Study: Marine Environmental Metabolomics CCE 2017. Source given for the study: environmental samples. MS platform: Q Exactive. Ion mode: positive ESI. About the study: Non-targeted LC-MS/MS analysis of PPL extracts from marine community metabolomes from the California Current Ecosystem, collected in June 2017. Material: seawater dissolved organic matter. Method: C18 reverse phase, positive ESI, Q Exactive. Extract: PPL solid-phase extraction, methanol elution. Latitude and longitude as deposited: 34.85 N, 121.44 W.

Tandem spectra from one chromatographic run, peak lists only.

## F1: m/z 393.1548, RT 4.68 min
strong (>30%): 311.1276 329.1389 347.1506 357.1341 375.1447 393.1550
medium (5-30%): 183.1167 195.1170 197.1333 211.1122 213.1279 227.1063 229.1226 241.1221 255.1015 255.1376 265.1227 267.1381 269.1172 283.1325 285.1482 287.1278 301.1432 315.1227 329.1026 329.1756 333.1349 361.1382

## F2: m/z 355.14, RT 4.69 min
strong (>30%): 133.1014 157.1015 159.1168 161.0965 171.1170 173.0962 175.1115 187.1115 189.0912 203.1070 217.0856 217.1223 227.1083 229.1230 231.1017 245.1167 249.1112 263.1272 273.1122 273.1480 277.1070 291.1226 301.1059 309.1312 319.1175 319.1545 337.1287 355.1366

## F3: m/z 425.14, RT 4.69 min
strong (>30%): 109.0649 215.1067 229.1227 255.1021 269.1173 271.1335 273.1115 283.1321 287.1276 297.1124 297.1477 299.1278 301.1073 315.1223 315.1585 325.1438 333.1329 343.1180 343.1548 361.1283 361.1657 365.1241 371.1514 379.1365 389.1142 389.1660 407.1347 407.1825

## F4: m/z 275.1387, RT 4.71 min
strong (>30%): 229.0978 242.1051 257.1285 275.1393
medium (5-30%): 212.1072 228.0894 229.1337
weak (<5%): 239.1182 240.1022

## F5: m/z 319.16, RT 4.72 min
strong (>30%): 269.1284 287.1388
medium (5-30%): 226.1103 240.1259 241.1343 254.1051 301.1147 319.1630
weak (<5%): 273.1496 301.1464

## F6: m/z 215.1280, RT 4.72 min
strong (>30%): 155.1068
medium (5-30%): 83.0857 93.0701 95.0856 97.0649 111.0805 113.0962 137.0962 139.0754 157.0861 161.0964 179.1066
weak (<5%): 109.1013 121.0648 133.1012

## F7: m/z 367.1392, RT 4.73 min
strong (>30%): 173.0962 215.1072 229.1226 243.1015 243.1383 257.1174 261.1124 275.1281 285.1121 285.1484 303.1228 303.1588 321.1342 331.1176 331.1541 349.1296 349.1659 367.1387
medium (5-30%): 145.1016 157.1012 159.0804 171.1166 187.1117 199.1117 201.0912 211.1123 259.1333 289.1093

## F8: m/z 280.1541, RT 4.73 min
strong (>30%): 80.0497 95.0856 191.1068 202.1227 280.1541
medium (5-30%): 94.0652 114.0550 119.0857 126.0551 131.0857 145.1013 146.0964 152.0708 155.1068 157.1013 160.0755 163.0756 173.0962 174.0912 174.1278 192.1019 205.1227 220.1333 230.1177 234.1488 248.1281 262.1080 262.1437

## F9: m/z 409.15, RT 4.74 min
strong (>30%): 299.1278 317.1391 327.1229 345.1342 363.1454 373.1249 391.1370 409.1447
medium (5-30%): 182.1181 183.1194 185.0961 229.1225 239.1083 255.1384 257.1169 271.1331 281.1165 283.1332 285.1122 303.1219 327.1596 331.1185 345.1706 349.1289 355.1167 359.1223 373.1719 377.1290

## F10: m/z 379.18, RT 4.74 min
strong (>30%): 199.1121 213.0913 227.1067 241.1223 255.1014 255.1384 269.1170 269.1501 273.1122 287.1279 297.1116 297.1479 315.1227 315.1586 333.1341 343.1178 343.1549 361.1294 361.1673 379.1793
medium (5-30%): 109.0648 185.0957 213.1277 227.1427 229.1223 243.1379 271.1328 301.1435

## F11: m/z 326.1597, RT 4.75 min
strong (>30%): 280.1538 326.1601
medium (5-30%): 80.0497 95.0856 119.0855 133.1013 147.0809 147.1168 152.0707 161.0962 165.0911 175.1120 191.1066 193.1223 202.1226 203.1066 220.1326 230.1175 248.1276 262.1448 266.1391 276.1233 280.1215 291.1226 294.1336 308.1149 308.1502 309.1328

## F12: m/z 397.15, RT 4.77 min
strong (>30%): 109.0647 173.0963 187.1111 199.1118 215.1067 217.1228 227.1072 229.1217 241.1237 243.1381 245.1170 259.1317 269.1172 271.1324 273.1120 287.1274 291.1223 305.1380 315.1220 315.1587 319.1178 333.1331 337.1281 343.1179 351.1449 361.1281 361.1661 379.1362

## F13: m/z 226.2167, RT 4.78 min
strong (>30%): 90.0914 158.1541 226.2167
medium (5-30%): 102.0914 156.1385
weak (<5%): 84.0809

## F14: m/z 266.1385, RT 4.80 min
strong (>30%): 133.1013 193.1224
medium (5-30%): 105.0699 119.0856 147.1169 157.1014 175.1119 191.1067 249.1120 266.1386
weak (<5%): 121.1013 145.1013 185.0962 203.1068 220.1332 248.1277

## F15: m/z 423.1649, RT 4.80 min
strong (>30%): 299.1276 313.1427 341.1385 359.1495 377.1621 387.1429 405.1560 423.1654
medium (5-30%): 109.0650 171.1173 211.1118 225.1270 227.1080 241.1226 253.1224 257.1173 281.1165 285.1122 285.1485 295.1322 317.1388 323.1277 327.1236 331.1543 345.1350 359.1119 369.1329 405.1146

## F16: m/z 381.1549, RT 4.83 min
strong (>30%): 185.1326 229.1222 243.1381 257.1174 271.1328 275.1284 289.1434 299.1277 303.1228 317.1387 335.1490 345.1343 363.1455 381.1550
medium (5-30%): 157.1011 161.0961 171.1171 173.0959 189.0912 201.0910 211.1127 213.1278 215.1079 243.1017 253.1228 273.1491 317.1026 327.1230

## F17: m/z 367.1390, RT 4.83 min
strong (>30%): 119.0856 171.1169 173.0962 187.1117 201.0908 203.1065 215.1073 217.1224 229.1225 231.1376 243.1017 243.1379 257.1171 259.1331 261.1113 271.1335 275.1275 285.1117 285.1482 289.1101 303.1225 303.1584 321.1348 331.1171 331.1544 349.1288 349.1657 367.1386

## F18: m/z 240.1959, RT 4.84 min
strong (>30%): 104.0707 172.1333 240.1960
medium (5-30%): 86.0602 87.0442 98.0601 116.0707 170.1178
weak (<5%): 162.0910 222.1125

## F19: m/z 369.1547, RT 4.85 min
strong (>30%): 145.1014 147.0804 159.1173 161.0961 171.1167 173.0965 189.0910 199.1119 201.0906 203.1065 213.1281 217.1227 227.1067 231.1021 231.1381 241.1223 243.1375 245.1172 259.1328 273.1125 287.1274 291.1223 305.1016 305.1376 315.1228 323.1508 333.1331 351.1444

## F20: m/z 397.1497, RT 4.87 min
strong (>30%): 109.0648 119.0857 157.1013 173.0963 189.0904 203.1070 215.1070 217.1218 227.1074 241.1229 245.1165 259.1324 269.1173 273.1121 287.1275 291.1226 301.1068 305.1382 315.1219 315.1584 319.1178 333.1333 343.1194 343.1533 351.1436 361.1276 361.1655 379.1354

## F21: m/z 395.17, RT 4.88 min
strong (>30%): 157.1013 161.0962 201.0912 227.1074 229.1228 239.1076 243.1016 243.1384 257.1171 267.1378 271.1326 285.1120 285.1482 303.1271 303.1591 313.1062 313.1429 317.1392 331.1175 331.1540 341.1391 349.1270 349.1659 359.1126 359.1500 377.1237 377.1616 395.1723

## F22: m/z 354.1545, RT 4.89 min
strong (>30%): 95.0856 145.1013 185.0962 220.1334 231.1017 248.1280 262.1436 266.1386 308.1488
medium (5-30%): 80.0497 126.0550 143.0857 157.1013 159.1171 161.0961 168.0655 173.0961 191.1067 202.1224 203.1067 230.1176 244.1330 249.1122 290.1409 294.1339 312.1440 336.1451 354.1559

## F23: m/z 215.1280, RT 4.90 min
strong (>30%): 155.1068
medium (5-30%): 95.0856 97.0649 111.0805 113.0961 139.0754 157.0862 161.0962
weak (<5%): 83.0857 93.0700 133.1012 137.0962

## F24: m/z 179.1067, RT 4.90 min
strong (>30%): 133.1013 179.1067
medium (5-30%): 93.0699 105.0700 107.0856 119.0857 121.0649 161.0962
weak (<5%): 81.0701 91.0543 95.0493 95.0856 97.9913 109.0647 109.1011 116.0018 119.0491 123.0805 123.1169 133.0652 135.1167 136.0466 137.0599 137.0962 143.0854 151.0752 151.1121 161.0605

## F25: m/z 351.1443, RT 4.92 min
strong (>30%): 227.1074 241.1227 259.1335 287.1289 305.1388 315.1226 333.1340 333.1715 351.1445
medium (5-30%): 143.0857 145.1011 157.1011 171.1177 173.0965 185.0961 187.1119 199.1120 213.1270 215.1071 217.1223 221.1172 229.1227 245.1169 269.1173 273.1125 287.1643 291.1237 315.1590

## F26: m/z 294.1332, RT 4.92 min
strong (>30%): 150.0915 258.1124 276.1227 294.1334
medium (5-30%): 138.0914 139.0391 202.1222 230.1177 248.1277
weak (<5%): 83.0493 111.0439 220.0975 256.1908

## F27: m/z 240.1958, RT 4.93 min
strong (>30%): 104.0707 240.1960
medium (5-30%): 86.0602 87.0442 116.0707 170.1180 172.1333 222.0766
weak (<5%): 95.0855 98.0601 107.0856 109.0650 109.1014 112.1121 121.1012 152.1074 162.0548 162.0914 176.1154 178.0863 180.0998 194.0818 194.1180 194.1252 194.1534 208.0612 222.1148 222.1494

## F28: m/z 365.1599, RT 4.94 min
strong (>30%): 241.1218 255.1376 283.1331 301.1433 319.1550 329.1386 347.1505 365.1610
medium (5-30%): 145.1014 157.1013 171.1170 173.0964 185.0961 199.1124 213.1275 227.1076 229.1224 231.1381 245.1161 259.1333 273.1121 273.1473 287.1282 291.1229 301.1075 305.1385 319.1174 347.1128

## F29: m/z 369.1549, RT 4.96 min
strong (>30%): 109.0647 145.1013 157.1012 159.1169 171.1171 173.0966 187.1120 189.0910 199.1117 203.1068 213.1273 217.1224 227.1075 231.1024 231.1380 241.1230 245.1172 259.1324 263.1280 273.1122 277.1437 287.1276 291.1229 305.1378 315.1222 323.1484 333.1335 351.1444

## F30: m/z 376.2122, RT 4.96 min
strong (>30%): 376.2120
medium (5-30%): 206.1177 358.2023
weak (<5%): 79.0545 81.0700 83.0856 85.0650 93.0700 107.0856 109.0647 111.0806 119.0857 125.0960 127.0755 135.0803 153.0910 183.1495 188.1070 295.1176 298.1793 313.1273 316.1909 330.1395 332.2223 340.1913 341.1236 345.1762 358.1305
